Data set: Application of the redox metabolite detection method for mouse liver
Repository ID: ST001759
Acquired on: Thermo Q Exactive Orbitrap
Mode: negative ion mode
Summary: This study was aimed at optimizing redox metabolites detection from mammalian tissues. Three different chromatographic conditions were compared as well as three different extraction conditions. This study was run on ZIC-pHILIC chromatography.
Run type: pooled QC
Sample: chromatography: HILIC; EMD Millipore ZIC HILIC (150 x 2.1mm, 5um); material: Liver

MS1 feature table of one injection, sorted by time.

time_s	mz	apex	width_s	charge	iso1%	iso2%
1024	187.061	2.3e4	26	-	-	-
1024	192.103	2.0e4	38	-	-	-
1024	149.010	2.0e4	15	-	-	-
1024	407.902	1.9e4	24	-	-	-
1024	198.990	1.7e4	6	-	-	-
1024	231.006	1.6e4	6	-	-	-
1026	162.983	1.7e4	11	-	-	-
1026	94.030	1.7e4	23	-	-	-
1027	173.118	2.0e4	29	-	-	-
1027	346.878	1.8e4	14	-	-	-
1029	208.954	2.5e4	15	-	-	-
1030	328.925	1.3e5	220	-	-	-
1030	406.903	5.7e4	166	-	-	-
1030	134.047	3.5e4	14	-	-	-
1030	97.030	1.9e4	78	-	-	-
1030	255.919	1.8e4	9	-	-	-
1033	157.051	2.7e4	21	-	-	-
1033	163.113	2.2e4	146	-	-	-
1033	83.014	2.0e4	20	-	-	-
1033	223.077	1.9e4	5	-	-	-
1035	169.098	1.9e4	26	-	-	-
1035	162.093	1.7e4	14	-	-	-
1038	108.045	2.0e4	32	-	-	-
1038	320.896	1.7e4	9	-	-	-
1039	194.940	2.7e4	50	-	-	-
1039	123.056	2.3e4	50	-	-	-
1039	116.072	2.0e4	23	-	-	-
1039	141.019	1.8e4	29	-	-	-
1039	252.944	1.6e4	21	-	-	-
1041	254.015	2.2e4	7	-	-	-
1041	178.977	1.8e4	8	-	-	-
1041	137.967	1.8e4	23	-	-	-
1041	165.031	1.8e4	12	-	-	-
1041	221.118	1.7e4	6	-	-	-
1041	126.020	1.6e4	21	-	-	-
1042	125.024	2.2e4	20	-	-	-
1042	140.035	2.2e4	32	-	-	-
1042	235.905	1.9e4	2	-	-	-
1042	225.150	1.9e4	11	-	-	-
1042	130.051	1.7e4	9	-	-	-
1042	328.888	1.7e4	25	-	-	-
1042	113.036	1.6e4	24	-	-	-
1044	322.862	1.7e4	6	-	-	-
1045	134.047	4.3e4	11	-	-	-
1045	315.886	1.9e4	5	-	-	-
1047	123.009	2.0e4	9	-	-	-
1047	162.093	1.9e4	20	-	-	-
1047	119.050	1.6e4	17	-	-	-
1047	234.933	1.6e4	13	-	-	-
1048	336.868	3.6e4	26	-	-	-
1048	223.134	2.2e4	3	-	-	-
1048	96.985	1.7e4	12	-	-	-
1050	174.954	2.1e4	27	-	-	-
1050	196.936	1.8e4	15	-	-	-
1050	207.139	1.7e4	17	-	-	-
1050	236.174	1.6e4	12	-	-	-
1050	192.103	1.6e4	35	-	-	-
1051	143.035	2.7e4	186	-	-	-
1051	75.045	2.5e4	36	-	-	-
1051	163.077	2.3e4	27	-	-	-
1053	149.061	2.3e4	53	-	-	-
1053	93.019	1.8e4	23	-	-	-
1053	188.955	1.6e4	9	-	-	-
1054	96.977	6.0e4	6	-	-	-
1054	329.925	2.9e4	29	-	-	-
1054	145.087	2.1e4	71	-	-	-
1054	74.025	1.9e4	23	-	-	-
1054	130.087	1.8e4	33	-	-	-
1054	213.150	1.8e4	33	-	-	-
1054	164.939	1.8e4	24	-	-	-
1054	251.165	1.8e4	8	-	-	-
1054	168.013	1.7e4	42	-	-	-
1054	340.204	1.6e4	6	-	-	-
1056	142.051	2.0e4	23	-	-	-
1058	173.118	1.9e4	21	-	-	-
1059	272.883	3.9e4	9	-	-	-
1059	166.015	2.9e4	33	-	-	-
1059	154.972	1.8e4	48	-	-	-
1061	396.961	3.6e4	9	-	-	-
1061	212.075	2.1e4	59	-	-	-
1061	166.957	1.9e4	9	-	-	-
1061	220.936	1.7e4	11	-	-	-
1062	162.960	1.2e5	8	-	-	-
1062	134.047	3.5e4	12	-	-	-
1062	388.854	2.1e4	27	-	-	-
1062	123.045	2.0e4	20	-	-	-
1062	262.153	1.9e4	6	-	-	-
1064	168.961	4.0e4	136	-	-	-
1064	158.909	3.5e4	29	-	-	-
1064	232.937	2.4e4	23	-	-	-
1064	235.954	1.7e4	6	-	-	-
1064	207.139	1.7e4	15	-	-	-
1064	316.883	1.6e4	6	-	-	-
1065	392.864	1.9e4	8	-	-	-
1065	108.046	1.9e4	15	-	-	-
1065	213.143	1.9e4	65	-	-	-
1065	164.035	1.6e4	14	-	-	-
1067	156.908	7.8e4	45	-	-	-
1067	96.977	4.9e4	8	-	-	-
1067	160.910	3.2e4	35	-	-	-
1067	166.041	2.4e4	8	-	-	-
1067	145.014	2.2e4	17	-	-	-
1067	348.862	1.9e4	6	-	-	-
1067	464.991	1.7e4	14	-	-	-
1067	254.015	1.7e4	11	-	-	-
1067	160.062	1.7e4	9	-	-	-
1067	191.020	1.6e4	30	-	-	-
1068	134.047	2.4e4	9	-	-	-
1068	141.056	2.0e4	14	-	-	-
1068	163.040	1.9e4	21	-	-	-
1068	197.082	1.9e4	23	-	-	-
1070	176.942	2.6e4	164	-	-	-
1070	221.118	1.9e4	15	-	-	-
1070	223.134	1.8e4	12	-	-	-
1071	364.991	4.1e4	6	-	-	-
1071	118.918	1.9e4	35	-	-	-
1071	123.009	1.7e4	21	-	-	-
1073	190.919	2.3e4	72	-	-	-
1073	83.014	2.1e4	23	-	-	-
1073	174.954	1.7e4	8	-	-	-
1074	154.960	9.9e4	134	-	-	-
1076	251.947	2.5e4	5	-	-	-
1076	116.072	1.6e4	11	-	-	-
1077	96.977	5.4e4	21	-	-	-
1077	298.047	1.8e4	4	-	-	-
1077	139.040	1.7e4	9	-	-	-
1077	211.145	1.7e4	12	-	-	-
1077	157.909	1.7e4	15	-	-	-
1077	96.960	1.6e4	8	-	-	-
1079	93.035	1.4e5	86	-	-	-
1079	354.879	4.9e4	173	-	-	-
1079	75.009	4.5e4	24	-	-	-
1079	105.056	2.5e4	106	-	-	-
1079	116.035	2.4e4	30	-	-	-
1079	235.905	1.8e4	16	-	-	-
1079	134.973	1.6e4	14	-	-	-
1079	162.983	1.6e4	11	-	-	-
1080	288.895	2.8e4	6	-	-	-
1080	288.887	2.3e4	8	-	-	-
1080	223.076	1.8e4	8	-	-	-
1082	162.960	1.3e5	18	-	-	-
1082	126.020	2.1e4	20	-	-	-
1082	149.061	1.9e4	9	-	-	-
1082	330.922	1.9e4	24	-	-	-
1082	74.025	1.6e4	12	-	-	-
1082	236.174	1.6e4	17	-	-	-
1083	395.969	6.4e4	7	-	-	-
1083	396.961	3.9e4	7	-	-	-
1083	174.955	2.2e4	9	-	-	-
1083	257.982	2.2e4	5	-	-	-
1083	163.077	2.1e4	20	-	-	-
1083	123.056	2.1e4	29	-	-	-
1083	161.036	1.7e4	8	-	-	-
1085	84.009	7.6e4	145	-	-	-
1085	134.047	3.6e4	14	-	-	-
1085	255.919	1.6e4	9	-	-	-
1086	180.989	2.7e4	53	-	-	-
1086	221.182	2.3e4	15	-	-	-
1086	75.045	2.0e4	21	-	-	-
1086	163.040	1.9e4	14	-	-	-
1086	127.015	1.7e4	12	-	-	-
1089	173.118	2.4e4	42	-	-	-
1089	125.097	2.2e4	23	-	-	-
1089	112.999	1.9e4	24	-	-	-
1089	139.015	1.9e4	86	-	-	-
1089	328.888	1.9e4	8	-	-	-
1089	130.087	1.7e4	6	-	-	-
1089	94.030	1.6e4	12	-	-	-
1090	340.204	1.6e4	20	-	-	-
1092	280.905	2.0e4	6	-	-	-
1092	97.030	2.0e4	30	-	-	-
1092	139.077	1.9e4	53	-	-	-
1092	252.944	1.7e4	14	-	-	-
1092	113.036	1.7e4	6	-	-	-
1092	234.933	1.7e4	12	-	-	-
1094	239.140	3.3e4	17	-	-	-
1094	112.040	2.8e4	15	-	-	-
1094	238.889	2.8e4	5	-	-	-
1094	154.087	2.7e4	56	-	-	-
1094	162.093	2.2e4	24	-	-	-
1095	306.986	2.8e4	6	-	-	-
1095	258.921	2.0e4	3	-	-	-
1095	355.878	1.6e4	11	-	-	-
1097	362.855	1.9e4	24	-	-	-
1097	190.919	1.8e4	14	-	-	-
1098	134.047	3.5e4	8	-	-	-
1098	140.035	1.9e4	14	-	-	-
1098	149.061	1.7e4	15	-	-	-
1098	201.077	1.6e4	6	-	-	-
1100	234.158	2.1e4	18	-	-	-
1100	96.985	1.8e4	20	-	-	-
1100	123.045	1.7e4	65	-	-	-
1100	227.129	1.7e4	6	-	-	-
1101	125.097	1.9e4	8	-	-	-
1103	114.020	2.6e4	68	-	-	-
1103	211.134	2.0e4	36	-	-	-
1103	169.098	1.7e4	11	-	-	-
1104	151.051	1.7e4	21	-	-	-
1104	197.097	1.7e4	8	-	-	-
1104	181.087	1.6e4	11	-	-	-
